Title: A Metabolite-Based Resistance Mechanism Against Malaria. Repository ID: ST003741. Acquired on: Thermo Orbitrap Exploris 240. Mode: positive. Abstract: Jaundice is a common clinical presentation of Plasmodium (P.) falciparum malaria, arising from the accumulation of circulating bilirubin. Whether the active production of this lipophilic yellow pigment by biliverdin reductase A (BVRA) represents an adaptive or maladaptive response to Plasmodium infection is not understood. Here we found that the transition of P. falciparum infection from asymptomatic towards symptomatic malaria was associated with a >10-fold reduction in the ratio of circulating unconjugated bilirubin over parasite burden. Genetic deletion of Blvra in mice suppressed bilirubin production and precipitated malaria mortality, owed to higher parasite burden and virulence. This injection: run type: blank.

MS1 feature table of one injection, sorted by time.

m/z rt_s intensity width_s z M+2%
260.126 359 1.1e4 39 - -
101.115 359 1.1e4 35 - -
112.050 359 1.0e4 55 - -
176.954 360 1.1e4 24 - -
177.951 362 2.3e4 79 - -
202.998 362 1.1e4 28 - -
90.976 363 1.1e4 6 - -
366.819 364 1.0e4 25 - -
447.342 366 1.3e4 64 - -
294.882 366 1.0e4 38 - -
438.342 368 1.1e4 21 - -
185.988 370 4.7e4 40 - -
61.059 370 1.9e4 11 - -
410.347 370 1.2e4 78 - -
156.076 370 1.1e4 9 - -
328.196 370 1.0e4 8 - -
155.075 370 2.7e4 11 - -
177.113 370 1.2e4 37 - -
402.944 371 1.5e4 14 - -
392.915 371 1.1e4 10 - -
92.110 371 9.7e3 29 - -
254.016 372 5.4e4 13 - -
389.311 372 3.2e4 9 - -
61.052 372 1.8e4 8 - -
296.950 372 1.8e4 16 - -
332.318 372 1.7e4 39 - -
446.259 372 1.1e4 21 - -
234.221 372 9.6e3 26 - -
257.997 373 4.9e4 12 - -
212.106 373 2.8e4 19 - -
258.995 373 2.4e4 14 - -
253.018 373 2.4e4 12 - -
248.966 373 2.3e4 11 - -
259.992 373 2.2e4 11 - -
401.946 373 1.5e4 15 - -
157.071 373 1.4e4 6 - -
295.952 373 1.3e4 13 - -
368.054 373 1.2e4 5 - -
316.211 373 1.1e4 17 - -
385.298 373 1.1e4 48 - -
702.535 373 1.0e4 22 - -
109.063 374 5.4e4 13 - -
280.977 374 1.5e4 15 - -
255.013 374 1.2e4 10 - -
287.244 374 1.2e4 8 - -
430.363 374 1.2e4 14 - -
448.362 374 1.1e4 6 - -
367.056 374 1.1e4 10 - -
318.190 374 1.0e4 20 - -
247.968 375 1.3e4 14 - -
286.922 375 1.1e4 14 - -
157.170 375 1.0e4 46 - -
296.170 375 9.6e3 26 - -
268.175 375 9.5e3 10 - -
156.076 375 9.5e3 4 - -
226.122 376 1.5e4 17 - -
688.518 376 9.5e3 11 - -
114.127 377 9.6e3 63 - -
173.117 379 1.1e4 40 - -
150.112 380 6.4e4 15 - -
546.373 380 1.1e4 56 - -
477.309 380 1.1e4 111 - -
187.107 380 9.8e3 36 - -
332.318 381 1.9e4 26 - -
376.848 381 1.3e4 54 - -
225.159 381 1.1e4 16 - -
314.854 381 1.1e4 30 - -
291.889 381 9.7e3 35 - -
146.117 382 3.3e4 13 - -
335.909 382 2.6e4 70 - -
296.242 382 1.2e4 32 - -
158.117 382 1.1e4 11 - -
71.060 382 1.0e4 39 - -
323.885 384 3.0e4 67 - -
285.908 384 2.8e4 114 - -
293.885 385 1.7e4 112 - -
199.999 385 9.9e3 59 - -
394.342 386 2.7e4 79 - -
204.087 386 1.0e4 41 - -
183.020 387 1.3e4 147 - -
176.954 387 1.2e4 37 - -
422.383 387 9.6e3 18 - -
332.344 388 1.6e4 53 - -
367.817 388 1.1e4 23 - -
270.191 389 1.4e4 160 - -
314.217 389 1.1e4 60 - -
289.141 389 1.0e4 10 - -
308.916 389 9.5e3 9 - -
377.846 391 1.7e4 60 - -
281.195 392 1.1e4 41 - -
176.112 393 1.2e4 8 - -
196.133 393 1.0e4 52 - -
292.887 394 2.4e4 91 - -
230.186 394 1.1e4 18 - -
117.102 395 3.9e4 202 - -
332.916 397 2.3e4 85 - -
356.264 397 1.1e4 125 - -
202.998 398 1.2e4 23 - -
365.345 398 1.1e4 99 - -
446.259 398 1.0e4 37 - -
333.299 398 1.0e4 18 - -
498.399 398 1.0e4 24 - -
109.076 398 9.9e3 45 - -
181.170 399 1.4e4 147 - -
284.910 402 1.7e4 89 - -
249.205 402 1.2e4 7 - -
351.329 402 1.0e4 16 - -
216.170 403 9.5e3 33 - -
320.206 405 9.7e3 6 - -
183.112 405 1.1e4 17 - -
103.086 405 9.9e3 9 - -
307.889 406 1.9e4 56 - -
325.248 407 1.2e4 26 - -
615.486 407 1.2e4 29 - -
202.053 408 3.3e4 12 - -
332.206 408 1.2e4 19 - -
272.233 409 3.4e4 112 - -
332.320 409 1.4e4 6 - -
448.362 409 1.3e4 29 - -
186.112 409 1.1e4 16 - -
370.294 409 9.8e3 15 - -
707.489 410 5.8e4 27 1 -
708.510 410 3.9e4 19 1 -
120.102 410 2.7e4 110 - -
217.191 410 1.7e4 47 - -
123.100 410 1.4e4 10 - -
368.219 410 1.3e4 15 - -
318.190 410 1.0e4 12 - -
268.050 410 1.0e4 6 - -
225.196 410 1.0e4 21 - -
124.100 410 9.6e3 6 - -
266.054 411 2.6e4 8 - -
225.028 411 2.2e4 9 - -
227.175 411 1.2e4 55 - -
346.222 411 1.0e4 18 - -
253.128 411 9.9e3 23 - -
243.206 411 9.6e3 27 - -
430.363 411 9.6e3 10 - -
168.069 412 5.4e4 174 - -
416.373 412 1.8e4 31 - -
273.253 412 1.6e4 72 - -
248.008 412 1.5e4 8 - -
75.092 412 1.4e4 30 - -
368.977 412 1.3e4 7 - -
289.034 412 1.2e4 7 - -
343.331 412 1.2e4 31 - -
352.232 412 1.1e4 85 - -
177.113 412 1.1e4 32 - -
163.133 412 1.1e4 29 - -
309.913 412 1.1e4 60 - -
369.975 412 1.1e4 11 - -
263.981 412 1.0e4 9 - -
101.059 412 1.0e4 15 - -
247.010 413 1.6e4 9 - -
324.237 413 1.4e4 53 - -
120.081 413 9.8e3 8 - -
144.065 413 9.7e3 26 - -
210.134 414 1.1e4 29 - -
352.320 414 9.8e3 9 - -
322.258 415 2.5e4 41 - -
182.022 416 1.4e4 131 - -
288.157 416 1.2e4 27 - -
207.159 416 1.2e4 49 - -
351.329 417 1.0e4 6 - -
194.138 418 3.3e4 9 - -
494.811 418 3.0e4 72 - -
245.186 418 2.6e4 14 - -
101.107 418 1.6e4 117 - -
211.144 418 1.2e4 26 - -
366.284 418 1.1e4 9 - -
268.175 418 1.0e4 8 - -
142.122 418 9.8e3 23 - -
106.086 420 3.7e4 17 - -
341.266 420 1.2e4 8 - -
163.965 420 1.1e4 83 - -
84.063 420 1.0e4 19 - -
276.195 420 1.0e4 30 - -
346.222 421 1.0e4 14 - -
167.118 421 9.8e3 9 - -
272.185 422 1.5e4 134 - -
162.981 422 1.4e4 68 - -
546.373 422 1.3e4 29 - -
832.238 422 1.0e4 6 - -
325.248 422 1.0e4 18 - -
288.084 422 9.6e3 26 - -
318.227 423 1.0e4 6 - -
331.118 424 2.6e4 117 - -
98.060 424 1.2e4 7 - -
186.196 424 1.2e4 67 - -
195.993 424 1.2e4 87 - -
296.243 424 1.0e4 11 - -
121.090 425 6.4e4 7 - -
123.091 425 2.7e4 12 - -
342.311 425 1.6e4 82 - -
389.320 425 1.5e4 37 - -
264.039 425 1.2e4 11 - -
112.050 425 1.2e4 36 - -
334.222 425 1.0e4 35 - -
62.060 425 1.0e4 16 - -
171.185 425 9.5e3 24 - -
